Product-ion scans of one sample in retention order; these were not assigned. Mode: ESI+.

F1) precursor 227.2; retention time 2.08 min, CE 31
{"mass": [209.1,100.2,210.2], "I": [1000,63,42]}

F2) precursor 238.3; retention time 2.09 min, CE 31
{"mass": [215.2,229.6,224.1,223.3,226.0,214.2,231.0,225.1,228.4,207.1,220.1], "I": [1000,834,346,203,174,147,115,114,97,95,40]}

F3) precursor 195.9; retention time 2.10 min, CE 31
{"mass": [163.9,154.0,70.1,137.0,178.1,177.0,121.1], "I": [1000,188,90,83,53,43,42]}

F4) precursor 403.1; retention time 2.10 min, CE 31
{"mass": [357.2,315.2,358.2,386.1,385.1], "I": [1000,257,141,130,90]}

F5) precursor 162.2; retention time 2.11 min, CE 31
{"mass": [145.1,117.2,162.2,144.1,130.0,143.1,105.1,116.1,118.1,132.0,131.2,129.2,134.0,133.1], "I": [1000,812,705,680,527,406,401,329,306,296,250,247,237,216]}

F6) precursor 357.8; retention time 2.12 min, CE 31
{"mass": [196.1,340.2,269.2,339.1,311.0,326.1,298.1,312.1,325.0,244.2,348.5,312.9,347.7,315.4], "I": [1000,866,688,628,437,369,335,291,265,250,218,208,202,186]}

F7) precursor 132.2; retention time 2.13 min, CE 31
{"mass": [86.1], "I": [1000]}

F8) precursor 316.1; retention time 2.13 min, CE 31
{"mass": [270.1,271.1], "I": [1000,120]}

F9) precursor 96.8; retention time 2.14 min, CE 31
{"mass": [79.1,69.1,55.1,97.2,67.2,53.6], "I": [1000,902,407,151,81,37]}

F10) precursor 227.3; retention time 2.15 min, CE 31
{"mass": [209.1,100.2,210.2], "I": [1000,60,51]}

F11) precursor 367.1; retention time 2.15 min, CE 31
{"mass": [349.1,229.1,331.1,271.1], "I": [1000,121,108,32]}

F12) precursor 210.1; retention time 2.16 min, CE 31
{"mass": [192.1,193.1,191.2], "I": [1000,418,285]}

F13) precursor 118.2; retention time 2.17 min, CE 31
{"mass": [72.1], "I": [1000]}

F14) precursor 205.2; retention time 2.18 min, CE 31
{"mass": [188.1], "I": [1000]}

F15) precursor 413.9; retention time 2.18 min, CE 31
{"mass": [210.1,205.1,188.1,192.1,193.2,191.2], "I": [1000,877,297,167,74,58]}

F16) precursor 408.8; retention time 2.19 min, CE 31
{"mass": [205.1,188.1], "I": [1000,253]}

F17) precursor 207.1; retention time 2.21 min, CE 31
{"mass": [189.0,190.1], "I": [1000,146]}

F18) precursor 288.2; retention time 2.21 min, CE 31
{"mass": [229.1,85.1,145.0,127.0,126.4,230.1,144.2,243.1,186.5], "I": [1000,549,377,306,99,89,78,70,57]}

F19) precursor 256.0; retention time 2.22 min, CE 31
{"mass": [239.1], "I": [1000]}

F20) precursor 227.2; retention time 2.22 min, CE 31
{"mass": [209.2,100.2], "I": [1000,57]}

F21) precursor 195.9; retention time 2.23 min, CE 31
{"mass": [163.9,154.2,178.1,177.1,167.1], "I": [1000,56,52,50,32]}

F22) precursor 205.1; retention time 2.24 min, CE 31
{"mass": [188.0], "I": [1000]}

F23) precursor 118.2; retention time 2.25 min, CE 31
{"mass": [72.1], "I": [1000]}

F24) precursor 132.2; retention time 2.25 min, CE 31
{"mass": [86.2], "I": [1000]}

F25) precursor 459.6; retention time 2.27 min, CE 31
{"mass": [450.6,443.2,156.2,446.1,368.1,412.3,377.1,427.5,393.8,426.8,358.3,413.3,395.2,449.9], "I": [1000,661,519,515,479,183,123,118,99,90,79,66,63,62]}

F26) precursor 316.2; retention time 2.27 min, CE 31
{"mass": [102.2,123.1,184.1,128.2,103.2,133.0], "I": [1000,223,68,57,43,34]}

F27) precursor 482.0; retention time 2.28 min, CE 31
{"mass": [467.2,470.6,469.9,461.3,373.2,442.6,175.2,422.1,364.9,475.9,448.1,469.3,462.0,455.5], "I": [1000,307,253,187,118,117,111,110,109,109,96,94,86,85]}

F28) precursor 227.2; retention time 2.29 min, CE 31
{"mass": [209.2,100.1], "I": [1000,57]}

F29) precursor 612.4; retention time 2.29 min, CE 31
{"mass": [574.7,600.4,594.4,554.7,569.2,490.3,526.9,280.2,508.4,560.6,556.5,483.1,451.3,377.1], "I": [1000,575,187,154,150,130,106,99,95,93,90,68,61,60]}

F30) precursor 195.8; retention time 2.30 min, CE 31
{"mass": [163.9,178.1,177.1], "I": [1000,50,47]}

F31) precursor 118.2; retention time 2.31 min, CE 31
{"mass": [72.1], "I": [1000]}

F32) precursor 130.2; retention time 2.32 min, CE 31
{"mass": [74.1,130.2,57.2,84.1,75.2], "I": [1000,466,163,35,34]}

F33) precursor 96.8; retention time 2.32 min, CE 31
{"mass": [79.1,69.1,55.1,67.2], "I": [1000,812,574,97]}

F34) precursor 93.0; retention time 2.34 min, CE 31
{"mass": [75.0,57.2,61.3,60.3,77.0], "I": [1000,109,97,52,47]}

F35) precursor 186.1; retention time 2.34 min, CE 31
{"mass": [167.1,169.1,110.1,168.2,170.0,157.0,139.1,123.1,140.1,143.1,126.2,158.1,153.0,111.1], "I": [1000,675,626,525,331,260,200,167,126,105,97,91,86,83]}

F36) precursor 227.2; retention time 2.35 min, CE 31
{"mass": [209.2,100.2], "I": [1000,49]}

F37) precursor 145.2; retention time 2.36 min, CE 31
{"mass": [85.1,127.0,99.1,86.1,88.1,103.2], "I": [1000,733,82,71,51,51]}

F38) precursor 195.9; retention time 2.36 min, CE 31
{"mass": [163.9,177.1,178.1,179.1], "I": [1000,40,37,34]}

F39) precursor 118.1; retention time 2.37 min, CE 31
{"mass": [72.1], "I": [1000]}

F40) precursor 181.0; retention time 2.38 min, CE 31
{"mass": [148.9,134.1,133.1,135.1,163.1,162.1,164.1,153.1,152.1,138.1,123.2,132.2], "I": [1000,893,496,243,232,83,49,40,36,35,35,31]}

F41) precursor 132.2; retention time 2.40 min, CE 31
{"mass": [86.2], "I": [1000]}

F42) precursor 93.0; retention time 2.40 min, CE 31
{"mass": [75.0,77.3,57.1,81.1,73.1], "I": [1000,104,101,39,32]}

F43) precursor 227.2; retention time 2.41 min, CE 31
{"mass": [209.2,100.1,210.3], "I": [1000,62,49]}

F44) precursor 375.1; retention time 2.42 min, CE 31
{"mass": [357.9,340.1], "I": [1000,422]}

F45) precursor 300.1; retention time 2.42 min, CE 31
{"mass": [283.2], "I": [1000]}

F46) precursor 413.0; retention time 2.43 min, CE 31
{"mass": [281.1], "I": [1000]}

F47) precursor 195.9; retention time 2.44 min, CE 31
{"mass": [163.9,153.1,152.2,177.0,178.1,154.2], "I": [1000,197,67,58,53,36]}

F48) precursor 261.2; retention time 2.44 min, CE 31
{"mass": [132.1,86.1,244.1,243.1,198.2], "I": [1000,311,276,59,46]}

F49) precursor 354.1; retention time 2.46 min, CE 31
{"mass": [308.1,337.1,309.1,178.1,336.1,297.1,318.1,279.0,338.0,291.1,319.1,251.1,236.1], "I": [1000,462,120,117,79,67,52,52,51,50,42,42,34]}

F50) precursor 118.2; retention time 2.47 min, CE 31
{"mass": [72.1], "I": [1000]}

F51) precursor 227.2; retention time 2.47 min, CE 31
{"mass": [209.1,100.1,210.1], "I": [1000,64,35]}

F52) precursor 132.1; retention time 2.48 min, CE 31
{"mass": [86.2], "I": [1000]}

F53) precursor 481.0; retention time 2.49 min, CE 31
{"mass": [438.2,432.2,455.8,469.3,379.2,266.1,422.9,418.9,248.2,440.3,451.5,351.1,416.0,413.1], "I": [1000,632,521,468,199,171,146,123,105,89,71,69,62,52]}

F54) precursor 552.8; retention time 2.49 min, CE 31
{"mass": [276.1,543.9,483.9,259.2,277.2,242.0,511.7,165.2,534.4,260.1,515.5,543.0,156.2,529.6], "I": [1000,724,329,321,172,139,92,73,64,53,37,36,36,34]}

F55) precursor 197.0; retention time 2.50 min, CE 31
{"mass": [179.1,178.2,151.1,169.3,164.0], "I": [1000,80,72,69,51]}

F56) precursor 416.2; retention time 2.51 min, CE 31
{"mass": [399.0,343.1], "I": [1000,46]}

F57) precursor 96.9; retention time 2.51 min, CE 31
{"mass": [79.1,69.1,55.2], "I": [1000,478,267]}

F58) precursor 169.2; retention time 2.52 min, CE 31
{"mass": [151.1,152.1,150.4], "I": [1000,127,93]}

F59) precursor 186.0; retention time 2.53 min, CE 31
{"mass": [110.1,167.1,111.1,169.1,168.1,170.1], "I": [1000,306,134,89,69,34]}

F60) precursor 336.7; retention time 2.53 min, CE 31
{"mass": [295.2,309.1,291.1,294.4,319.2,310.1,293.2,278.2,308.2,321.1,292.2,318.3,290.1,304.4], "I": [1000,317,221,209,189,187,183,176,138,84,81,79,74,73]}

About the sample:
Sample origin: Rattus norvegicus
Acquired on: Thermo Q Exactive Orbitrap
Study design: Study of cerebral metabolite pools in rat brain after acute cocaine injection and after withdrawal following repeated cocaine, compared with controls.
Sample: method: positive mode, reversed phase C18-PFP; material: brain tissue; chromatography: Reversed phase; ACE Excel 2 C18-PFP (100 x 2.1mm, 2um)
Project: Cocaine administration and withdrawal
